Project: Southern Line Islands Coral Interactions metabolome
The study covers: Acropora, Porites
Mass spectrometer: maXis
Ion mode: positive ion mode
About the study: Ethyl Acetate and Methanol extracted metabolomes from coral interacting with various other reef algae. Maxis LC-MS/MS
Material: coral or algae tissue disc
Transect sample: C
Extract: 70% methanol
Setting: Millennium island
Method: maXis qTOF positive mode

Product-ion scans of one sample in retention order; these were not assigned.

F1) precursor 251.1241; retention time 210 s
96.999 56
100.987 38
105.013 32
115.052 30
136.996 31
144.964 37
148.021 53
158.987 31
160.890 50
173.954 38
198.934 79
211.098 34
216.889 23
216.936 36
219.924 36
221.009 26
234.949 100
238.969 37

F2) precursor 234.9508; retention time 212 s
124.966 89
133.978 100
138.960 79
150.963 70
151.957 77
152.952 82
156.996 68
159.915 86
162.924 73
174.985 86
184.975 96
191.937 96
198.927 63
199.926 88
210.968 73
217.933 93
221.095 59
232.960 68

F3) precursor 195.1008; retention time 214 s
61.991 36
104.064 47
107.939 41
116.935 34
118.920 44
120.954 26
133.074 43
134.063 28
134.938 27
138.947 84
143.072 41
149.996 33
150.914 37
153.963 40
156.958 56
159.985 39
174.971 100
176.930 32

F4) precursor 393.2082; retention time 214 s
99.898 34
184.991 24
189.052 24
201.104 23
210.895 20
219.081 20
230.920 30
232.893 32
239.235 27
273.861 22
277.065 21
293.914 26
297.106 20
330.876 22
335.148 23
344.947 25
356.167 22
393.205 100

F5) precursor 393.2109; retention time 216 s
130.044 37
149.022 68
177.084 34
245.906 63
263.885 46
272.946 59
279.905 60
314.878 37
315.913 42
319.162 35
320.864 32
332.885 45
335.028 49
343.876 45
351.386 34
354.887 47
391.317 39
393.207 100

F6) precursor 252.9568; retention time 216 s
124.997 22
126.949 24
137.017 7
140.138 33
150.093 26
154.943 16
169.005 25
170.922 20
180.910 25
198.929 100
198.965 29
208.932 23
216.937 77
234.941 64
235.937 25
236.197 25
237.947 19
252.955 28

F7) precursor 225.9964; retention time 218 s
61.048 12
79.929 24
116.936 29
118.835 12
119.966 20
120.952 60
123.062 13
127.967 24
134.942 28
138.963 100
160.900 22
166.965 21
174.986 35
176.944 27
176.981 33
184.966 30
191.879 11
201.963 27

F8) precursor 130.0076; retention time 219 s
46.545 24
72.354 4
116.929 100

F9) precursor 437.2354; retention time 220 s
165.095 14
172.945 17
180.900 19
245.018 22
272.950 13
289.147 16
321.839 17
347.384 18
361.203 15
374.839 19
377.099 18
378.872 15
393.273 13
394.387 16
395.174 15
402.863 15
403.202 16
437.237 100

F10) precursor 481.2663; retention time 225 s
121.098 25
183.107 21
185.167 17
288.115 18
300.882 16
313.847 25
338.864 30
341.073 27
344.186 18
358.081 19
373.832 16
381.051 23
391.376 43
402.375 28
406.823 42
430.352 31
478.368 28
481.261 100

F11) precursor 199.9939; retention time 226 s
96.938 30
101.980 27
120.952 53
124.999 30
138.956 100
139.954 29
140.959 36
152.955 32
156.957 43
156.973 54
158.970 29
167.956 29
169.896 30
172.932 35
173.928 33
175.984 30
176.978 27
192.986 31

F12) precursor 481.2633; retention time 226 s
205.129 26
224.132 30
227.128 40
230.095 33
291.826 30
311.163 31
315.058 45
336.143 29
339.179 43
339.296 37
356.975 38
361.944 42
362.887 39
370.146 30
406.834 34
413.331 30
442.853 37
481.264 100

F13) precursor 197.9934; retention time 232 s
100.993 31
106.986 29
113.940 51
116.977 51
117.939 27
127.958 31
131.954 29
134.942 46
135.945 31
136.973 45
146.964 31
156.962 87
158.007 29
162.033 29
174.975 100
175.022 27
175.970 48
178.002 33

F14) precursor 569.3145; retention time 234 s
138.093 60
158.997 74
250.969 83
273.910 55
346.416 100
367.021 72
390.802 89
406.032 64
424.800 72
432.204 57
442.221 53
450.348 58
454.802 57
467.861 83
513.763 66
523.790 57
530.054 75
534.765 79

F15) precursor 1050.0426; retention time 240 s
129.049 100
135.053 19
156.906 16
392.283 9
577.134 21
754.599 21
773.634 15
831.393 14
896.313 7
902.652 16
910.748 16
922.015 20
925.129 19

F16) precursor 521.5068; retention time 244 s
164.910 67
188.989 58
206.128 57
244.136 78
245.157 72
294.160 55
295.154 68
305.202 55
316.929 57
371.960 80
395.474 83
400.074 57
407.352 80
431.364 68
442.467 93
443.288 100
456.842 67
488.912 58

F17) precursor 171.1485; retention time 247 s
96.110 62
110.027 18
115.054 33
116.930 52
134.939 100
139.127 57
145.065 57
152.952 46
168.806 5

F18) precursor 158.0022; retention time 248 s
97.955 56
106.963 100
110.981 33
115.972 45
116.932 35
120.917 37
125.142 32
133.982 55
134.940 43
138.936 68

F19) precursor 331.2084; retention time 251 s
47.909 18
128.984 25
136.916 24
173.097 36
187.147 19
202.912 22
204.135 22
220.929 22
228.853 25
236.913 15
250.090 29
251.925 23
252.130 22
256.236 33
260.886 19
284.915 18
316.324 19
331.206 100

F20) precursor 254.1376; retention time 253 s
98.975 41
116.934 36
132.093 33
134.947 27
152.033 33
191.942 46
193.060 36
196.014 33
198.140 28
198.924 100
199.136 30
205.061 41
212.921 32
216.936 34
218.919 42
234.933 31
234.968 46
235.950 30

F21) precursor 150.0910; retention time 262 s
106.067 100
106.941 17
107.068 31
116.930 58
122.081 31
130.067 46
133.070 34
134.091 33
134.940 26
135.063 29

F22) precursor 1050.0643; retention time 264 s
129.052 100
135.051 25
264.121 24
396.239 24
490.169 4
649.194 27
708.917 32
714.795 18
805.730 24
816.369 4
837.712 25
842.933 23
865.537 4
879.217 29
938.093 26
943.484 30
943.998 48
990.717 11

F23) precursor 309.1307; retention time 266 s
105.019 43
119.960 29
164.914 31
165.154 27
170.104 33
174.012 38
197.116 36
199.929 25
201.946 38
210.129 100
212.915 41
220.885 43
238.159 34
243.096 38
252.852 29
266.143 31
281.893 35
289.939 26

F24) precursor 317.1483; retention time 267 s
95.086 54
111.078 38
122.068 50
134.063 46
135.060 45
141.065 48
148.074 61
166.085 100
192.878 47
194.088 46
226.969 43
242.903 46
243.145 38
264.914 45
264.959 54
294.932 43
303.890 41
315.172 43

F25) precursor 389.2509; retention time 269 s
131.000 10
149.030 14
175.090 11
177.084 11
223.147 10
234.183 10
249.908 9
251.120 11
261.910 12
268.913 12
278.140 10
290.899 14
309.197 10
310.009 18
328.882 11
367.979 9
387.277 11
389.253 100

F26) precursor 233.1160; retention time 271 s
112.991 38
118.933 40
119.866 36
125.947 61
132.950 54
133.055 50
150.957 38
164.929 51
171.102 50
174.977 40
179.036 40
183.934 46
194.038 41
194.915 100
199.915 43
200.946 63
207.935 37
212.912 40

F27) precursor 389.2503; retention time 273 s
133.980 23
142.017 20
153.107 19
187.220 18
206.940 25
207.040 23
208.096 20
241.039 20
270.243 21
274.345 22
278.199 19
292.851 24
312.889 26
319.158 18
323.239 20
331.895 18
387.232 37
389.250 100

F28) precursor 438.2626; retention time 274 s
136.057 67
166.089 100
255.873 66
262.038 66
317.128 90
341.253 95
341.852 69
354.902 80
360.367 67
360.794 70
365.181 64
365.821 75
367.921 75
377.879 66
395.921 64
396.254 70
415.884 92
416.437 80

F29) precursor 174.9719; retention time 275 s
108.076 32
117.926 16
120.951 35
122.949 34
124.966 27
128.062 42
138.953 35
139.009 48
139.959 29
140.971 31
145.088 36
148.942 29
156.961 100
158.972 29
163.969 42
170.956 33
174.974 42

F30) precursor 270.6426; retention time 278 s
138.962 58
139.004 68
159.115 61
169.013 58
185.110 67
186.021 74
197.088 78
201.073 70
205.129 65
206.125 62
210.924 75
212.160 71
212.929 83
213.133 62
225.099 100
234.960 67
244.128 80
264.127 68
